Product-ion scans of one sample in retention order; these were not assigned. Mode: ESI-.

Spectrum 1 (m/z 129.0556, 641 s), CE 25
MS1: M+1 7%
# top
129.0556
# high
85.0290,112.2487,93.8200,82.1490,108.5989,62.6033,82.9583,59.0924,67.8600
# mid
87.7766

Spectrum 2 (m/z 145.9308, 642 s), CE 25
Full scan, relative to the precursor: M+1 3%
# top
101.0606,87.0085,102.0558,105.8761
# high
92.9732,66.9480,117.9914

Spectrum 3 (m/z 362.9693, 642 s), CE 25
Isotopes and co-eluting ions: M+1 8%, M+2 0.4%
# top
202.0788
# low
202.1010,168.9893,160.0614,202.0437,202.1077,318.9800,202.8877,118.9923,150.9367,202.1198

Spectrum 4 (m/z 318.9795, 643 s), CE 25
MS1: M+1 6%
# top
202.0788
# high
168.9893
# mid
318.9800,118.9923
# low
202.1012,202.0443,202.1074,202.8890,150.9376

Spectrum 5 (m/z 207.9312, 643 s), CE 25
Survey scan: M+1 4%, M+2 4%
# top
202.0788
# mid
202.1012
# low
202.0446,101.9406,145.9305,117.9355,87.9250

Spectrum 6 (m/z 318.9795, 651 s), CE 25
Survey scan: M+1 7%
# top
202.0788
# high
168.9894
# mid
318.9795,118.9924
# low
202.1010,202.0498,202.0447

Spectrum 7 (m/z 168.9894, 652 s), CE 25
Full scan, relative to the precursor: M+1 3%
# top
168.9893
# low
151.9912,104.9011,71.9835

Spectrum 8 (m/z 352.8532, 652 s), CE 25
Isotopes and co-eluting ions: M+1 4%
# top
202.0788
# mid
202.1010
# low
202.0437,202.1078,146.9386,202.8896,174.8787,102.9485,202.1198

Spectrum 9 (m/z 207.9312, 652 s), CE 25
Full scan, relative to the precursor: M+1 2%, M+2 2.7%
# top
202.0788
# low
202.1011,202.0442,202.1074,145.9306,101.9406,202.1197,117.9355

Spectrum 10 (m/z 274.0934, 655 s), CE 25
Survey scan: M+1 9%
# top
202.0788
# mid
274.0937,89.0241,202.1013
# low
202.0444,202.1195

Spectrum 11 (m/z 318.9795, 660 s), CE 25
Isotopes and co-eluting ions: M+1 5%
# top
202.0788
# high
168.9894
# mid
318.9796,118.9924,202.1012
# low
202.1073,202.1138,202.8884,201.0711

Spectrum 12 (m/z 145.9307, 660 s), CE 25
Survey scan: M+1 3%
# top
83.0500,102.0559
# high
107.9710,69.9624,54.9452

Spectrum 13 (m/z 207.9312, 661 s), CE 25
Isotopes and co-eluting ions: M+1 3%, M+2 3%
# top
202.0788
# low
202.1011,202.0504,101.9406,145.9305,202.1141,106.9432

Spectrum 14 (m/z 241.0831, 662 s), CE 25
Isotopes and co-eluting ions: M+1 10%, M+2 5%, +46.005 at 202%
# top
202.0788
# low
202.1012,202.0443,202.0499,202.1073,202.8875,241.0836

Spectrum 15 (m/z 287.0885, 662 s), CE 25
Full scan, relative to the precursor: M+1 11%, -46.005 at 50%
# top
202.0788
# mid
202.1012,241.0832
# low
202.0499,202.0444,202.0363,202.0323,202.8885

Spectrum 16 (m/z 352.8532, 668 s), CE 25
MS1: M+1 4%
# top
202.0788
# mid
202.1013
# low
202.8875,202.1073,146.9386,218.8690,102.9486,174.8789,150.9377,202.1144

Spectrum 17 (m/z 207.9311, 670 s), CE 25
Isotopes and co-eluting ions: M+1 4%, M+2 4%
# top
202.0788
# low
202.1010,202.0436,101.9406,202.1075,117.9358,145.9305,202.8884,150.9402,202.1199,150.9339

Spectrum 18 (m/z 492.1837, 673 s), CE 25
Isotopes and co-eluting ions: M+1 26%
# top
202.0788
# mid
289.1045
# low
202.1012,202.0501,202.0438,202.1077,202.8878,201.0701

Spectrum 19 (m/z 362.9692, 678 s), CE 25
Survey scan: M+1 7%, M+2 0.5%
# top
202.0788
# mid
168.9893,318.9802
# low
202.1012,118.9922,202.1138

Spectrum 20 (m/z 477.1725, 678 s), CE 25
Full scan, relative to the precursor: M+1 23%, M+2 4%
# top
202.0788
# high
477.1725
# low
202.1012,202.0500,89.0242,274.0935,202.1142,256.0828,202.0370,100.0403,184.0615,202.8877,201.0712

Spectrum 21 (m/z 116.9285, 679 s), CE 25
# top
116.9282
# high
99.9255
# mid
73.0291
# low
71.0497,59.0134,78.9907

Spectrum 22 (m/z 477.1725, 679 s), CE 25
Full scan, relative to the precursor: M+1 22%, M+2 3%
# top
202.0788
# mid
202.1012
# low
202.0500,202.1140,274.0941,89.0240

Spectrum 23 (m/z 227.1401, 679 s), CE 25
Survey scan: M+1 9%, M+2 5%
# top
202.0788
# mid
202.0499,202.1013
# low
227.1404,202.1143,114.0558,202.8877,201.0709

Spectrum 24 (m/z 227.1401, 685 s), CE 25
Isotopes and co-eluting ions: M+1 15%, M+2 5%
# top
202.0788
# mid
202.1011,227.1403
# low
202.0499,114.0558,82.0658

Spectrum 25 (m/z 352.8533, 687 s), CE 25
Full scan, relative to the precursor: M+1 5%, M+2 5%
# top
202.0788
# low
202.1010,202.0433,202.1079,146.9384,202.8883

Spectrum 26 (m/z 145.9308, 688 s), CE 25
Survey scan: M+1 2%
# top
101.0606,83.0502
# high
102.0558,82.0940,90.9600,70.9575

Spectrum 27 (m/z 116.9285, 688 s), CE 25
# top
116.9282
# high
99.9255
# mid
73.0291
# low
99.0085,71.0498,107.8628

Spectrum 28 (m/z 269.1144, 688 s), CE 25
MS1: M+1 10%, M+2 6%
# top
202.0788
# mid
202.1011
# low
202.1074,225.1247,202.0432,202.8858,207.1140,269.1146

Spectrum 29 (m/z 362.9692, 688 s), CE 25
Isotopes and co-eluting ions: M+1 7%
# top
202.0788
# mid
168.9893,318.9800
# low
202.1012,202.0499,118.9922,202.8884,202.1138

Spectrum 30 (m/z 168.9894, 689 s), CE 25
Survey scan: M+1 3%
# top
168.9893
# low
150.9358,150.9420,82.0569,125.9281

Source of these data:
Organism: Homo sapiens
MS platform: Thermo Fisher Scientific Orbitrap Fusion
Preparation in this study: Milk and stool extracted with ice-cold methanol (stool in methanol:water 1:1, bead-beaten), diluted 1:10; reversed-phase Luna C18 LC, Orbitrap Fusion, positive and negative mode, 120,000 resolution.
Run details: material: infant stool; extract: methanol; clinical group: maternal vitamin D sufficient (25-D >45 ng/mL); vitamin d status: High; chromatography: Reversed phase; Phenomenex Luna C18 (100 mm x 1 mm, 3-micron, 100 angstrom Pore)
Title: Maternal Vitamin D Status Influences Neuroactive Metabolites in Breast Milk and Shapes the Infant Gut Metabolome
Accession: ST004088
